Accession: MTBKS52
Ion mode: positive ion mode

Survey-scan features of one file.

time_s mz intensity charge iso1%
813 271.100 2.0e1 - -
813 467.267 8.1e0 - -
814 183.963 7.1e0 - -
815 491.287 2.2e1 - -
815 1021.480 7.1e0 - -
815 290.613 4.2e1 - -
815 537.199 3.8e1 - -
815 165.987 2.5e1 - -
815 444.348 8.1e0 - -
816 113.016 4.0e1 - -
816 100.015 2.0e1 - -
816 304.977 1.6e1 - -
816 130.970 1.0e1 - -
816 102.130 6.1e0 - -
816 110.524 6.1e0 - -
816 448.261 2.6e1 - -
816 124.958 8.1e0 - -
816 418.249 7.1e0 - -
817 223.992 4.3e1 - -
817 241.887 3.4e1 - -
817 466.270 3.4e1 - -
817 484.279 1.5e1 - -
817 1019.481 9.1e0 - -
817 141.960 5.1e1 - -
817 578.194 3.2e1 - -
817 243.890 3.1e1 - -
817 154.966 2.3e1 - -
818 110.020 4.8e1 - -
818 540.197 2.2e1 - -
818 399.315 1.2e1 - -
818 178.988 1.0e1 - -
818 154.975 2.7e1 - -
818 138.973 2.2e1 - -
818 140.950 6.1e0 - -
818 156.975 6.1e0 - -
819 145.960 2.3e1 - -
819 277.223 2.5e1 - -
819 125.973 8.8e0 - -
820 223.995 4.1e1 - -
820 537.193 3.2e1 - -
820 466.277 2.7e1 - -
820 491.278 1.5e1 - -
820 579.214 1.4e1 - -
820 966.555 7.1e0 - -
820 291.614 2.2e1 - -
821 448.261 2.1e1 - -
821 165.990 3.0e1 - -
822 509.289 9.1e0 - -
822 834.628 6.1e0 - -
822 101.072 1.6e1 - -
822 526.439 1.5e1 - -
822 102.127 7.1e0 - -
823 115.970 1.9e1 - -
823 117.966 1.3e1 - -
823 112.967 1.1e1 - -
823 130.969 8.1e0 - -
823 243.888 4.2e1 - -
823 245.889 2.3e1 - -
823 137.971 1.6e1 - -
823 149.989 9.4e0 - -
824 263.248 1.2e1 - -
824 140.995 4.9e1 - -
824 108.026 8.1e0 - -
824 795.541 8.1e0 - -
825 223.995 3.7e1 - -
826 112.519 3.6e1 - -
826 165.991 2.8e1 - -
827 141.961 4.2e1 - -
827 142.993 2.2e1 - -
827 144.984 1.5e1 - -
828 417.246 2.9e1 - -
828 313.907 1.7e1 - -
828 394.356 9.1e0 - -
829 429.331 2.0e1 - -
829 111.980 8.5e0 - -
829 243.892 4.4e1 - -
829 443.334 1.2e1 - -
829 570.462 7.1e0 - -
830 223.990 4.4e1 - -
830 113.969 3.3e1 - -
830 491.180 9.5e0 - -
830 161.978 8.1e0 - -
830 186.981 4.9e1 - -
830 153.961 1.1e1 - -
830 114.021 8.1e0 - -
831 243.888 4.8e1 - -
831 158.966 3.1e1 - -
831 584.490 7.1e0 - -
831 124.953 6.2e0 - -
832 110.973 7.1e0 - -
832 128.958 1.6e1 - -
832 100.961 9.2e0 - -
833 282.912 1.3e1 - -
833 154.966 2.5e1 - -
833 482.415 9.1e0 - -
835 101.075 1.8e1 - -
835 407.336 8.9e0 - -
835 112.971 8.1e0 - -
835 178.996 1.0e1 - -
835 408.379 9.1e0 - -
835 399.319 8.1e0 - -
835 303.906 7.1e0 - -
835 102.129 7.1e0 - -
836 243.888 4.7e1 - -
836 145.959 2.4e1 - -
836 286.909 1.6e1 - -
836 128.950 1.0e1 - -
836 188.981 7.5e0 - -
836 115.966 3.0e1 - -
836 100.013 2.2e1 - -
836 124.959 7.1e0 - -
837 467.272 1.2e1 - -
838 302.976 1.5e1 - -
838 109.522 7.2e0 - -
839 578.192 2.8e1 - -
839 112.961 8.1e0 - -
839 568.169 7.2e0 - -
839 494.803 7.2e0 - -
840 614.489 2.1e1 - -
840 313.908 1.3e1 - -
840 284.919 2.3e1 - -
840 256.921 1.3e1 - -
841 141.988 3.6e1 - -
841 156.994 1.1e1 - -
841 289.608 7.1e0 - -
841 502.733 6.1e0 - -
842 144.988 1.6e1 - -
842 195.990 9.1e0 - -
842 269.595 6.1e0 - -
842 186.982 4.8e1 - -
842 101.070 2.1e1 - -
842 641.113 1.4e1 - -
842 570.489 1.3e1 - -
843 112.520 3.3e1 - -
843 536.193 3.0e1 - -
843 158.971 2.7e1 - -
843 503.217 9.1e0 - -
843 145.960 2.4e1 - -
843 114.017 1.3e1 - -
844 271.099 5.2e1 - -
844 140.995 4.0e1 - -
844 506.268 2.5e1 - -
844 579.210 2.4e1 - -
844 746.584 1.8e1 - -
844 687.132 1.4e1 - -
844 686.135 9.1e0 - -
845 312.262 4.4e1 - -
845 185.993 7.1e0 - -
845 290.615 4.9e1 - -
845 269.095 3.4e1 - -
845 542.199 2.8e1 - -
845 291.609 2.4e1 - -
845 1022.462 1.3e1 - -
845 112.970 1.0e1 - -
845 689.129 8.1e0 - -
846 578.195 4.5e1 - -
846 333.149 4.4e1 - -
846 538.206 2.4e1 - -
846 101.012 1.0e1 - -
846 965.547 4.4e1 - -
847 332.152 2.9e1 - -
847 502.229 1.8e1 - -
847 339.147 1.6e1 - -
847 580.226 1.4e1 - -
847 100.966 6.1e0 - -
847 336.166 3.0e1 - -
847 417.243 1.9e1 - -
847 455.113 8.1e0 - -
848 511.233 2.8e1 - -
848 123.117 9.1e0 - -
848 156.989 7.2e0 - -
849 243.886 3.8e1 - -
849 272.099 1.5e1 - -
849 947.533 1.3e1 - -
849 374.157 8.4e0 - -
850 186.978 3.8e1 - -
850 261.221 2.2e1 - -
850 685.134 1.9e1 - -
850 271.600 1.5e1 - -
850 117.959 1.0e1 - -
850 114.017 1.0e1 - -
850 619.447 8.2e0 - -
851 449.265 3.6e1 - -
851 543.189 1.9e1 - -
851 144.990 1.7e1 - -
851 702.547 1.6e1 - -
851 313.904 1.4e1 - -
851 967.577 1.3e1 - -
851 503.223 1.0e1 - -
852 158.958 1.8e1 - -
852 1019.442 7.7e0 - -
852 487.365 1.7e1 - -
853 539.688 1.4e1 - -
853 575.396 7.1e0 - -
853 269.100 2.9e1 - -
853 686.138 9.1e0 - -
854 538.208 2.7e1 - -
854 145.955 2.3e1 - -
854 570.448 1.8e1 - -
854 966.533 1.8e1 - -
